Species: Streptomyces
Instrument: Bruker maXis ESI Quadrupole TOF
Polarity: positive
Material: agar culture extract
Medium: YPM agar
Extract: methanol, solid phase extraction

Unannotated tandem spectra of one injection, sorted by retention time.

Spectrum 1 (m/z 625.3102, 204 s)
[491.245]=0.070
[508.267]=0.117
[509.279]=0.046
[525.297]=0.068
[562.279]=0.061
[579.309]=0.043
[607.302]=0.112
[622.028]=0.161
[623.028]=0.060
[625.312]=1.000

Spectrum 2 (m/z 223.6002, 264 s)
[146.043]=0.057
[151.036]=0.075
[171.058]=0.064
[172.046]=1.000
[179.054]=0.068
[181.060]=0.459
[188.067]=0.054
[194.068]=0.074
[195.069]=0.061
[202.079]=0.139
[209.087]=0.205
[220.075]=0.051

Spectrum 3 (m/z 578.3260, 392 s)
[226.167]=0.123
[252.146]=0.203
[254.160]=0.109
[280.141]=0.096
[337.234]=0.068
[355.245]=0.624
[356.249]=0.131
[363.213]=0.137
[381.223]=1.000
[382.226]=0.104
[395.240]=0.137
[542.313]=0.062
[546.304]=0.373
[547.303]=0.130

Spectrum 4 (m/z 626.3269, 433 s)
[252.146]=0.252
[254.161]=0.079
[385.233]=0.120
[403.244]=1.000
[404.247]=0.163
[411.211]=0.145
[429.223]=0.917
[430.227]=0.208
[443.239]=0.224
[444.244]=0.091
[461.250]=0.125
[594.302]=0.331
[595.304]=0.162
[622.029]=0.099

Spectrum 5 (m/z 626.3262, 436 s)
[226.167]=0.061
[252.145]=0.149
[254.162]=0.064
[280.142]=0.055
[385.235]=0.077
[403.244]=0.794
[404.248]=0.155
[411.213]=0.122
[429.223]=1.000
[430.226]=0.139
[435.272]=0.054
[443.241]=0.165
[594.302]=0.226
[595.303]=0.126

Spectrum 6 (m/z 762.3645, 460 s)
[511.264]=0.139
[519.269]=0.162
[537.281]=0.732
[538.285]=0.188
[539.296]=0.229
[555.290]=0.202
[598.298]=0.151
[599.283]=0.348
[600.307]=0.148
[682.353]=0.304
[700.365]=0.561
[701.367]=0.268
[744.353]=0.361
[762.368]=1.000

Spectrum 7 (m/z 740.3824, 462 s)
[173.134]=0.824
[183.118]=0.677
[195.103]=0.567
[213.113]=0.531
[219.103]=0.512
[225.128]=0.626
[243.138]=0.878
[251.143]=0.792
[281.138]=0.755
[311.164]=0.883
[329.175]=0.924
[487.247]=0.655
[505.257]=0.921
[523.268]=1.000

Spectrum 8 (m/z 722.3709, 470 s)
[183.119]=0.103
[193.086]=0.087
[221.134]=0.094
[239.179]=0.094
[493.296]=0.130
[539.295]=0.132
[555.292]=0.808
[556.294]=0.346
[557.306]=0.267
[558.309]=0.113
[701.369]=0.099
[718.375]=1.000
[719.378]=0.534
[720.381]=0.214

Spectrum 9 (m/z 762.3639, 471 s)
[423.106]=0.156
[519.270]=0.139
[537.281]=0.829
[538.282]=0.375
[539.294]=0.243
[555.292]=0.217
[599.281]=0.338
[600.286]=0.143
[682.353]=0.306
[700.364]=0.714
[701.371]=0.214
[744.355]=0.391
[745.354]=0.155
[762.365]=1.000

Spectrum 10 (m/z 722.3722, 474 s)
[157.103]=0.634
[169.103]=0.714
[173.134]=0.734
[181.102]=0.568
[183.118]=0.670
[193.087]=0.668
[207.118]=0.558
[213.113]=0.564
[223.148]=0.624
[251.143]=0.626
[311.164]=0.670
[329.175]=1.000
[493.293]=0.561
[523.267]=0.855

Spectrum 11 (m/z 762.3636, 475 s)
[459.234]=0.088
[519.270]=0.154
[537.281]=1.000
[538.284]=0.284
[539.295]=0.229
[555.292]=0.188
[599.281]=0.256
[682.354]=0.345
[683.357]=0.124
[700.365]=0.899
[701.368]=0.252
[744.355]=0.364
[745.358]=0.125
[762.365]=0.721

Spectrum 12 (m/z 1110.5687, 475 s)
[311.164]=0.081
[329.174]=0.223
[505.257]=0.209
[506.260]=0.068
[523.268]=0.646
[524.271]=0.197
[541.279]=1.000
[542.282]=0.317
[543.284]=0.060
[559.289]=0.185
[560.292]=0.056
[722.373]=0.712
[723.376]=0.277
[724.379]=0.058

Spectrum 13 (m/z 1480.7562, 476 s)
[311.164]=0.085
[329.174]=0.258
[505.257]=0.250
[506.261]=0.071
[523.268]=0.677
[524.271]=0.191
[541.279]=1.000
[542.282]=0.307
[543.284]=0.058
[559.289]=0.178
[560.292]=0.059
[722.374]=0.617
[723.377]=0.217
[724.379]=0.052

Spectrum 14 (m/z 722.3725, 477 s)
[145.104]=0.558
[167.087]=0.556
[173.098]=0.492
[177.057]=0.484
[181.102]=0.524
[195.103]=0.737
[213.114]=0.544
[223.149]=0.529
[243.137]=0.529
[251.143]=0.683
[311.164]=0.657
[329.176]=1.000
[505.257]=0.481
[523.267]=0.831

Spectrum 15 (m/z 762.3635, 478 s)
[519.271]=0.141
[521.286]=0.118
[537.281]=1.000
[538.285]=0.245
[539.295]=0.221
[555.292]=0.166
[599.282]=0.245
[682.355]=0.333
[683.357]=0.114
[700.365]=0.910
[701.369]=0.269
[744.355]=0.364
[745.359]=0.113
[762.366]=0.737

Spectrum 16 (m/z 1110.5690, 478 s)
[311.164]=0.098
[329.174]=0.238
[330.178]=0.060
[505.258]=0.228
[506.261]=0.089
[523.268]=0.669
[524.272]=0.187
[541.279]=1.000
[542.282]=0.317
[559.289]=0.214
[560.293]=0.066
[722.373]=0.706
[723.377]=0.308
[724.380]=0.066

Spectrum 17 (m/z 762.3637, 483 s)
[519.270]=0.161
[521.284]=0.130
[537.281]=1.000
[538.285]=0.251
[539.295]=0.226
[555.292]=0.210
[599.281]=0.285
[682.354]=0.361
[683.357]=0.106
[700.366]=0.803
[701.369]=0.274
[744.355]=0.349
[745.359]=0.117
[762.365]=0.720

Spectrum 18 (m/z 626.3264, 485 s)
[226.168]=0.076
[252.146]=0.129
[254.161]=0.067
[385.234]=0.095
[403.244]=0.697
[404.247]=0.154
[411.213]=0.162
[417.258]=0.067
[429.223]=1.000
[430.227]=0.197
[435.271]=0.067
[443.238]=0.136
[594.302]=0.296
[595.305]=0.083

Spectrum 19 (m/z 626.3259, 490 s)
[226.168]=0.120
[252.146]=0.165
[254.163]=0.070
[385.233]=0.072
[403.244]=0.882
[404.248]=0.174
[411.213]=0.171
[417.260]=0.079
[429.224]=1.000
[430.227]=0.242
[443.238]=0.165
[594.302]=0.270
[595.305]=0.155
[622.028]=0.117

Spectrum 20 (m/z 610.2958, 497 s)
[226.167]=0.136
[252.146]=0.173
[272.172]=0.293
[273.176]=0.060
[298.151]=0.875
[299.153]=0.137
[346.150]=0.051
[419.239]=0.993
[420.243]=0.196
[421.245]=0.068
[445.218]=1.000
[446.221]=0.266
[463.227]=0.102
[610.297]=0.245

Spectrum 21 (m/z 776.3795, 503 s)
[473.251]=0.102
[533.286]=0.168
[551.297]=1.000
[552.300]=0.294
[553.311]=0.263
[569.306]=0.226
[613.298]=0.307
[696.371]=0.367
[697.374]=0.113
[714.382]=0.748
[715.386]=0.261
[758.370]=0.362
[759.374]=0.151
[776.382]=0.691

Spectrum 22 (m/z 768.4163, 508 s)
[185.134]=0.481
[201.164]=0.338
[211.149]=0.402
[219.103]=0.412
[225.164]=0.315
[253.159]=1.000
[263.128]=0.373
[270.186]=0.966
[271.169]=0.293
[279.174]=0.312
[281.140]=0.408
[321.185]=0.354
[357.206]=0.347
[551.299]=0.337

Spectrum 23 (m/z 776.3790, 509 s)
[533.287]=0.236
[535.301]=0.145
[551.297]=1.000
[552.300]=0.280
[553.311]=0.250
[569.307]=0.236
[613.298]=0.334
[696.371]=0.340
[697.374]=0.155
[714.381]=0.677
[715.384]=0.274
[758.372]=0.364
[759.375]=0.131
[776.382]=0.765

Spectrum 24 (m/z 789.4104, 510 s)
[339.140]=0.087
[539.297]=0.263
[540.301]=0.074
[565.313]=0.163
[608.318]=0.097
[610.334]=0.078
[626.328]=0.705
[627.329]=0.312
[628.343]=0.292
[629.344]=0.128
[728.397]=0.131
[729.397]=0.069
[772.385]=0.115
[789.413]=1.000

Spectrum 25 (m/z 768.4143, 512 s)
[185.134]=0.478
[195.103]=0.703
[201.165]=0.730
[213.114]=0.639
[219.102]=0.508
[253.159]=1.000
[270.186]=0.682
[271.170]=0.483
[279.174]=0.667
[281.139]=0.752
[339.195]=0.698
[357.206]=0.569
[533.287]=0.572
[551.301]=0.675

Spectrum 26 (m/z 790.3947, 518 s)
[547.302]=0.159
[565.313]=0.618
[566.316]=0.242
[567.326]=0.189
[583.322]=0.231
[609.305]=0.209
[627.314]=0.385
[628.318]=0.128
[710.388]=0.286
[728.396]=0.422
[729.400]=0.330
[772.388]=0.473
[773.391]=0.177
[790.399]=1.000

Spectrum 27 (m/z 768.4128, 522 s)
[193.087]=0.379
[195.103]=0.788
[201.165]=0.639
[213.113]=0.616
[253.158]=0.379
[271.170]=0.719
[279.174]=0.480
[281.140]=1.000
[321.184]=0.397
[339.195]=0.655
[357.206]=0.785
[533.289]=0.743
[551.299]=0.963
[569.309]=0.419

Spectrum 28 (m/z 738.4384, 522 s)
[145.104]=0.263
[159.118]=0.258
[171.118]=0.272
[183.118]=0.298
[193.087]=0.332
[201.165]=0.370
[251.180]=0.283
[265.195]=0.281
[267.211]=0.606
[309.221]=0.288
[327.231]=0.469
[503.314]=0.419
[521.324]=1.000
[539.336]=0.557

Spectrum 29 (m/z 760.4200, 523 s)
[253.105]=0.027
[339.141]=0.032
[397.183]=0.042
[539.297]=0.033
[579.328]=0.041
[581.343]=0.074
[597.339]=0.636
[598.342]=0.219
[599.353]=0.190
[600.357]=0.056
[601.361]=0.023
[742.413]=0.098
[743.416]=0.041
[760.423]=1.000

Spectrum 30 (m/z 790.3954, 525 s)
[547.302]=0.130
[549.317]=0.101
[565.313]=1.000
[566.316]=0.281
[567.326]=0.211
[583.323]=0.167
[627.313]=0.257
[710.386]=0.290
[711.390]=0.113
[728.397]=0.644
[729.401]=0.250
[772.387]=0.330
[773.389]=0.124
[790.397]=0.753

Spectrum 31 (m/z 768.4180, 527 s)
[185.134]=0.323
[195.103]=0.651
[201.165]=0.409
[213.113]=0.551
[219.103]=0.311
[271.169]=0.502
[279.175]=0.421
[281.139]=0.795
[321.185]=0.299
[339.195]=0.619
[357.206]=0.875
[533.289]=0.601
[551.299]=1.000
[569.310]=0.402

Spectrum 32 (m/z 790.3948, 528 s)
[547.302]=0.120
[549.318]=0.098
[565.313]=1.000
[566.316]=0.286
[567.327]=0.197
[583.323]=0.160
[627.313]=0.239
[710.386]=0.290
[711.390]=0.110
[728.397]=0.734
[729.401]=0.260
[772.387]=0.325
[773.390]=0.099
[790.397]=0.758

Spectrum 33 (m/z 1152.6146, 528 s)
[339.195]=0.113
[357.206]=0.303
[358.209]=0.071
[533.289]=0.241
[534.292]=0.081
[551.300]=0.672
[552.303]=0.216
[569.310]=1.000
[570.314]=0.357
[571.316]=0.073
[587.320]=0.234
[750.405]=0.768
[751.408]=0.356
[752.412]=0.086

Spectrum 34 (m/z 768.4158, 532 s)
[185.134]=0.369
[195.103]=0.728
[201.165]=0.434
[213.113]=0.642
[219.103]=0.361
[271.170]=0.542
[279.174]=0.500
[281.140]=0.885
[321.185]=0.345
[339.195]=0.706
[357.206]=0.901
[533.289]=0.576
[551.300]=1.000
[569.310]=0.412

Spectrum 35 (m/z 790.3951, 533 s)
[547.303]=0.158
[565.313]=1.000
[566.316]=0.347
[567.326]=0.220
[583.324]=0.207
[627.313]=0.309
[628.318]=0.095
[710.386]=0.286
[711.391]=0.146
[728.397]=0.763
[729.401]=0.277
[772.387]=0.368
[773.390]=0.132
[790.397]=0.801

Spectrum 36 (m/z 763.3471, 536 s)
[195.103]=0.381
[201.164]=0.504
[213.112]=0.494
[271.170]=0.444
[279.174]=0.459
[281.140]=0.745
[339.196]=0.452
[357.206]=0.776
[533.288]=0.519
[537.281]=1.000
[551.299]=0.595
[569.309]=0.382
[701.348]=0.543
[763.349]=0.425

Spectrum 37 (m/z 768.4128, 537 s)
[185.134]=0.672
[193.087]=0.548
[195.103]=0.954
[201.165]=0.787
[213.114]=0.798
[271.169]=0.890
[279.174]=0.685
[281.140]=0.958
[297.185]=0.627
[321.184]=0.595
[339.195]=0.752
[357.206]=0.816
[533.290]=0.645
[551.299]=1.000

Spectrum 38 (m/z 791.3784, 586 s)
[487.265]=0.146
[547.302]=0.154
[565.312]=1.000
[566.316]=0.302
[567.326]=0.182
[568.333]=0.127
[583.323]=0.290
[627.312]=0.194
[711.370]=0.209
[712.375]=0.152
[729.380]=0.500
[730.387]=0.167
[773.371]=0.287
[791.381]=0.544

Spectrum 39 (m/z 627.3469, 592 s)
[233.079]=1.000
[234.082]=0.159
[385.234]=0.250
[386.239]=0.077
[465.292]=0.073
[510.280]=0.068
[511.279]=0.042
[563.306]=0.090
[565.313]=0.078
[579.274]=0.038
[595.322]=0.100
[625.401]=0.185
[627.348]=0.361

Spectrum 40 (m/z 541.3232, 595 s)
[148.007]=0.390
[359.233]=0.113
[395.256]=0.388
[396.259]=0.111
[413.266]=0.296
[414.269]=0.125
[484.248]=0.517
[485.252]=0.140
[486.253]=0.080
[502.259]=0.239
[503.262]=0.107
[520.271]=0.117
[524.297]=0.092
[541.325]=1.000

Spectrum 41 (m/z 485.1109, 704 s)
[207.034]=0.139
[208.034]=0.104
[209.030]=0.073
[223.063]=0.110
[224.065]=0.075
[225.061]=0.066
[281.051]=0.176
[282.050]=0.181
[283.048]=0.106
[284.049]=0.051
[299.061]=0.035
[300.065]=0.044
[423.186]=0.042
[485.111]=1.000

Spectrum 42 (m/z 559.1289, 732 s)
[207.033]=0.055
[208.033]=0.023
[223.065]=0.065
[224.065]=0.030
[266.999]=0.081
[268.000]=0.052
[268.997]=0.028
[281.051]=0.074
[282.051]=0.055
[283.048]=0.037
[355.069]=0.045
[356.071]=0.057
[357.068]=0.045
[559.131]=1.000

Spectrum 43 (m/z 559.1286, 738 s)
[200.951]=0.068
[207.034]=0.072
[223.065]=0.072
[225.064]=0.055
[266.999]=0.216
[268.001]=0.070
[281.049]=0.087
[282.050]=0.061
[355.069]=0.091
[356.068]=0.163
[357.066]=0.103
[451.218]=0.057
[559.130]=1.000

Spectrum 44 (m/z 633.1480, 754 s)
[207.034]=0.040
[223.065]=0.059
[266.999]=0.084
[268.001]=0.027
[268.997]=0.034
[281.052]=0.065
[282.052]=0.030
[283.049]=0.030
[341.018]=0.038
[342.018]=0.034
[355.069]=0.105
[356.071]=0.077
[357.068]=0.071
[633.150]=1.000

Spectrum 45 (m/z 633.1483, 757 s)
[207.033]=0.045
[223.065]=0.061
[267.000]=0.090
[268.000]=0.043
[268.997]=0.044
[281.051]=0.082
[282.052]=0.035
[341.018]=0.032
[342.018]=0.032
[355.069]=0.116
[356.070]=0.085
[357.068]=0.068
[358.067]=0.030
[633.149]=1.000

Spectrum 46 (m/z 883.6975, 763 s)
[200.952]=0.031
[226.953]=0.040
[881.705]=0.219
[883.701]=1.000

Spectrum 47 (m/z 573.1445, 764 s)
[207.035]=0.057
[223.065]=0.049
[237.080]=0.185
[238.080]=0.125
[239.078]=0.075
[266.998]=0.057
[268.000]=0.094
[268.999]=0.048
[281.051]=0.131
[282.051]=0.161
[283.049]=0.131
[355.069]=0.075
[357.066]=0.061
[573.147]=1.000

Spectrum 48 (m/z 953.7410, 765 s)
[158.965]=0.051
[200.953]=0.046
[226.954]=0.057
[277.149]=0.047
[297.299]=0.083
[446.337]=0.053
[530.426]=0.047
[953.744]=1.000

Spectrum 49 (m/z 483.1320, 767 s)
[207.034]=0.306
[208.033]=0.152
[222.086]=0.129
[223.065]=0.282
[224.065]=0.140
[266.999]=0.232
[267.998]=0.265
[268.997]=0.187
[281.052]=0.413
[282.052]=0.423
[283.050]=0.358
[356.070]=0.143
[357.066]=0.180
[483.132]=1.000

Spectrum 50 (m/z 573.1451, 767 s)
[207.034]=0.071
[223.065]=0.046
[237.080]=0.146
[238.081]=0.076
[239.077]=0.055
[266.999]=0.077
[268.998]=0.044
[281.051]=0.166
[282.052]=0.099
[283.050]=0.093
[355.069]=0.081
[356.070]=0.064
[357.067]=0.062
[573.146]=1.000

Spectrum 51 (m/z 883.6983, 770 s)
[200.953]=0.045
[301.210]=0.044
[336.927]=0.056
[411.187]=0.089
[521.168]=0.033
[881.707]=0.271
[883.702]=1.000

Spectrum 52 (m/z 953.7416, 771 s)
[200.952]=0.044
[226.951]=0.048
[301.212]=0.081
[311.313]=0.048
[411.187]=0.049
[530.429]=0.039
[953.745]=1.000

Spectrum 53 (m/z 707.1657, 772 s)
[207.033]=0.040
[223.065]=0.056
[266.999]=0.068
[268.997]=0.034
[281.052]=0.072
[282.052]=0.036
[283.049]=0.039
[341.018]=0.065
[342.018]=0.051
[343.015]=0.046
[355.069]=0.130
[356.069]=0.094
[357.068]=0.076
[707.168]=1.000

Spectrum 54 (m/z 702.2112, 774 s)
[207.034]=0.167
[223.064]=0.260
[267.000]=0.389
[268.000]=0.082
[281.051]=0.515
[282.052]=0.111
[341.018]=0.544
[342.018]=0.128
[343.016]=0.094
[355.070]=1.000
[356.070]=0.248
[357.068]=0.136
[371.101]=0.094
[429.088]=0.128

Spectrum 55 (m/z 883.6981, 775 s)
[200.953]=0.058
[226.951]=0.050
[327.224]=0.030
[336.926]=0.027
[649.212]=0.053
[689.241]=0.046
[767.292]=0.067
[768.295]=0.038
[807.321]=0.091
[881.705]=0.205
[883.700]=1.000

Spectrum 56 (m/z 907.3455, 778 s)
[158.965]=0.016
[907.349]=1.000

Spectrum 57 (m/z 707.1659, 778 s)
[207.034]=0.050
[226.953]=0.059
[266.999]=0.124
[267.999]=0.100
[268.996]=0.060
[281.051]=0.178
[282.051]=0.057
[341.018]=0.166
[342.017]=0.116
[343.015]=0.075
[355.068]=0.175
[356.069]=0.211
[357.068]=0.107
[707.168]=1.000

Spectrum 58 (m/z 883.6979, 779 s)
[200.953]=0.032
[226.951]=0.030
[649.206]=0.030
[807.318]=0.027
[881.619]=0.068
[881.705]=0.365
[883.701]=1.000

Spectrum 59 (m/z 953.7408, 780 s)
[158.966]=0.019
[226.952]=0.026
[297.297]=0.024
[311.315]=0.025
[315.309]=0.016
[329.325]=0.016
[431.282]=0.027
[445.329]=0.023
[529.432]=0.021
[530.430]=0.020
[953.744]=1.000

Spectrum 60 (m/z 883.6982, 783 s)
[158.969]=0.027
[200.954]=0.025
[226.949]=0.024
[336.928]=0.022
[413.267]=0.039
[414.265]=0.020
[881.705]=0.350
[883.702]=1.000

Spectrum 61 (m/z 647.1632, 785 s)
[237.080]=0.143
[238.081]=0.050
[266.999]=0.097
[268.000]=0.052
[268.997]=0.040
[281.051]=0.085
[282.051]=0.043
[283.050]=0.039
[341.018]=0.067
[343.016]=0.040
[355.070]=0.137
[356.070]=0.101
[357.068]=0.100
[647.165]=1.000

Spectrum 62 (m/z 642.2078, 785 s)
[207.033]=0.124
[221.085]=0.078
[223.064]=0.149
[237.080]=0.646
[238.081]=0.104
[266.999]=0.513
[268.000]=0.092
[281.051]=0.500
[282.052]=0.109
[341.017]=0.317
[342.018]=0.086
[355.070]=1.000
[356.070]=0.263
[357.067]=0.181

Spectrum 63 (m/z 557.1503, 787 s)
[207.034]=0.117
[216.942]=0.054
[221.085]=0.052
[223.064]=0.084
[267.000]=0.098
[268.000]=0.060
[268.997]=0.063
[281.051]=0.108
[282.052]=0.065
[283.049]=0.059
[355.071]=0.070
[356.069]=0.060
[357.068]=0.062
[557.151]=1.000

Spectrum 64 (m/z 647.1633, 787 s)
[223.064]=0.051
[237.079]=0.152
[238.081]=0.045
[239.078]=0.042
[267.000]=0.127
[268.001]=0.067
[281.051]=0.098
[282.052]=0.041
[341.017]=0.050
[343.014]=0.048
[355.070]=0.185
[356.070]=0.112
[357.069]=0.087
[647.164]=1.000

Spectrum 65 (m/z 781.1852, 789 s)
[207.033]=0.040
[223.064]=0.064
[266.999]=0.094
[281.051]=0.137
[282.052]=0.051
[341.018]=0.119
[342.019]=0.056
[343.015]=0.049
[355.069]=0.260
[356.070]=0.141
[357.068]=0.095
[371.101]=0.034
[429.089]=0.028
[781.187]=1.000

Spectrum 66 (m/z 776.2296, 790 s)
[207.033]=0.135
[223.064]=0.220
[266.999]=0.318
[268.001]=0.088
[281.052]=0.499
[282.052]=0.107
[341.018]=0.517
[342.018]=0.134
[343.014]=0.081
[355.070]=1.000
[356.070]=0.309
[357.068]=0.159
[371.101]=0.096
[429.088]=0.147

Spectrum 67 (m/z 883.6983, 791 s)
[158.967]=0.017
[200.955]=0.018
[226.951]=0.030
[773.677]=0.015
[881.706]=0.280
[883.702]=1.000

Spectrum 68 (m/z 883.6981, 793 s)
[158.965]=0.013
[200.953]=0.016
[226.952]=0.022
[336.927]=0.017
[352.913]=0.014
[771.672]=0.017
[783.683]=0.016
[881.705]=0.300
[883.701]=1.000

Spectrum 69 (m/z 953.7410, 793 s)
[179.004]=0.016
[193.053]=0.014
[200.953]=0.020
[226.954]=0.021
[277.145]=0.017
[278.149]=0.015
[297.297]=0.041
[311.313]=0.021
[329.326]=0.017
[445.334]=0.029
[529.430]=0.020
[572.867]=0.013
[953.746]=1.000

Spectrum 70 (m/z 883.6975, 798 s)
[174.954]=0.029
[200.952]=0.031
[310.928]=0.026
[329.242]=0.030
[378.913]=0.024
[413.216]=0.026
[439.220]=0.036
[440.219]=0.024
[549.191]=0.026
[772.673]=0.029
[881.705]=0.556
[883.702]=1.000

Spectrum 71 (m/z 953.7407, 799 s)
[193.053]=0.017
[200.954]=0.016
[226.953]=0.036
[277.150]=0.016
[297.298]=0.032
[311.313]=0.014
[329.242]=0.023
[382.392]=0.016
[439.217]=0.033
[529.425]=0.015
[549.196]=0.014
[949.824]=0.017
[950.826]=0.018
[953.745]=1.000

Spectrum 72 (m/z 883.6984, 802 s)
[200.954]=0.030
[226.953]=0.034
[410.896]=0.019
[542.128]=0.021
[543.116]=0.029
[783.688]=0.019
[881.707]=0.241
[883.702]=1.000

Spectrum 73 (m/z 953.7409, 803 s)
[158.966]=0.021
[200.955]=0.014
[226.953]=0.034
[297.298]=0.032
[310.929]=0.016
[312.316]=0.022
[447.337]=0.014
[950.816]=0.017
[953.746]=1.000

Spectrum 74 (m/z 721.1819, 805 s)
[237.080]=0.177
[238.080]=0.057
[239.077]=0.042
[267.000]=0.094
[267.999]=0.056
[281.051]=0.126
[341.017]=0.158
[342.018]=0.119
[343.016]=0.078
[355.070]=0.189
[356.071]=0.118
[357.067]=0.081
[429.088]=0.043
[721.183]=1.000

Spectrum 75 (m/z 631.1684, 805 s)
[207.033]=0.062
[223.065]=0.075
[267.000]=0.105
[268.000]=0.056
[268.997]=0.042
[281.051]=0.102
[282.052]=0.045
[283.049]=0.036
[341.018]=0.059
[343.016]=0.035
[355.069]=0.136
[356.070]=0.096
[357.068]=0.081
[631.170]=1.000

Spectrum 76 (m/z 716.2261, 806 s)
[147.068]=0.109
[207.033]=0.172
[223.065]=0.133
[237.080]=0.684
[267.000]=0.370
[268.000]=0.127
[281.051]=0.448
[341.018]=0.713
[342.018]=0.224
[343.015]=0.168
[355.070]=1.000
[356.071]=0.316
[357.068]=0.174
[429.089]=0.173

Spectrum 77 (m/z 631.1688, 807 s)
[207.033]=0.062
[223.065]=0.082
[266.999]=0.126
[268.000]=0.048
[268.997]=0.061
[281.051]=0.137
[282.051]=0.078
[283.049]=0.051
[341.017]=0.061
[343.015]=0.040
[355.069]=0.123
[356.070]=0.083
[357.068]=0.074
[631.170]=1.000

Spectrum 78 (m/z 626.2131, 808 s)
[207.033]=0.365
[216.942]=0.174
[223.064]=0.478
[266.999]=0.681
[268.001]=0.134
[281.051]=0.649
[282.052]=0.191
[283.050]=0.125
[299.061]=0.119
[341.017]=0.522
[342.019]=0.121
[355.070]=1.000
[356.070]=0.324
[357.068]=0.184

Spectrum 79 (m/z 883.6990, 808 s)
[200.952]=0.017
[226.953]=0.018
[478.880]=0.014
[519.384]=0.020
[783.687]=0.016
[881.705]=0.321
[883.701]=1.000

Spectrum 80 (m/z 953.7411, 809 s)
[179.003]=0.014
[193.054]=0.016
[200.954]=0.018
[226.952]=0.018
[267.035]=0.012
[297.297]=0.026
[298.296]=0.012
[311.313]=0.016
[431.284]=0.011
[445.335]=0.015
[446.335]=0.012
[529.428]=0.024
[949.822]=0.016
[953.745]=1.000

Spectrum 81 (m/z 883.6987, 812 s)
[158.965]=0.012
[200.955]=0.014
[226.951]=0.021
[336.930]=0.012
[520.391]=0.017
[783.689]=0.015
[881.707]=0.255
[881.838]=0.015
[883.702]=1.000

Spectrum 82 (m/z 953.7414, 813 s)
[179.005]=0.012
[193.054]=0.010
[200.953]=0.013
[226.952]=0.013
[277.149]=0.009
[297.297]=0.026
[445.335]=0.010
[446.337]=0.014
[529.429]=0.011
[699.616]=0.010
[949.815]=0.010
[953.746]=1.000

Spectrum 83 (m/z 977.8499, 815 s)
[226.952]=0.032
[504.878]=0.021
[937.864]=0.036
[938.869]=0.026
[939.864]=0.029
[977.854]=1.000

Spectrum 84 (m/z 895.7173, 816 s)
[200.956]=0.070
[226.951]=0.110
[352.915]=0.052
[783.686]=0.114
[784.692]=0.232
[785.691]=0.103
[895.721]=1.000

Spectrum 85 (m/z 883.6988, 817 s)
[158.969]=0.014
[200.953]=0.021
[226.952]=0.023
[546.863]=0.012
[772.674]=0.015
[783.689]=0.023
[881.705]=0.325
[883.701]=1.000

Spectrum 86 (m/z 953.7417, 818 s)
[179.003]=0.011
[185.175]=0.010
[193.057]=0.010
[200.953]=0.010
[226.953]=0.022
[277.146]=0.009
[297.298]=0.031
[298.302]=0.014
[311.313]=0.013
[431.281]=0.009
[529.434]=0.012
[530.431]=0.014
[547.441]=0.010
[953.745]=1.000

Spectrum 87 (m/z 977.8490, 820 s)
[200.952]=0.029
[226.952]=0.030
[937.865]=0.027
[938.869]=0.030
[939.869]=0.033
[974.722]=0.015
[977.854]=1.000

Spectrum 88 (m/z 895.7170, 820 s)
[158.965]=0.049
[200.954]=0.063
[226.952]=0.099
[352.916]=0.063
[420.904]=0.064
[488.896]=0.049
[783.688]=0.108
[784.693]=0.155
[785.690]=0.101
[895.721]=1.000

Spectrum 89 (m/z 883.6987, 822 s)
[158.964]=0.016
[221.086]=0.028
[226.953]=0.023
[336.925]=0.017
[341.019]=0.028
[355.071]=0.028
[598.863]=0.016
[772.674]=0.014
[783.690]=0.017
[881.706]=0.350
[883.702]=1.000

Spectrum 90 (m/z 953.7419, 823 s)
[193.019]=0.013
[193.053]=0.021
[200.954]=0.026
[226.953]=0.014
[297.300]=0.027
[311.312]=0.019
[315.309]=0.017
[529.426]=0.023
[541.117]=0.017
[542.123]=0.013
[546.866]=0.015
[547.441]=0.014
[615.136]=0.013
[953.745]=1.000

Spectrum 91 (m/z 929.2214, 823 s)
[223.065]=0.075
[266.999]=0.121
[281.051]=0.196
[282.052]=0.061
[341.018]=0.278
[342.017]=0.108
[343.017]=0.081
[355.070]=0.484
[356.070]=0.268
[357.068]=0.193
[371.100]=0.106
[429.089]=0.111
[430.089]=0.074
[929.224]=1.000
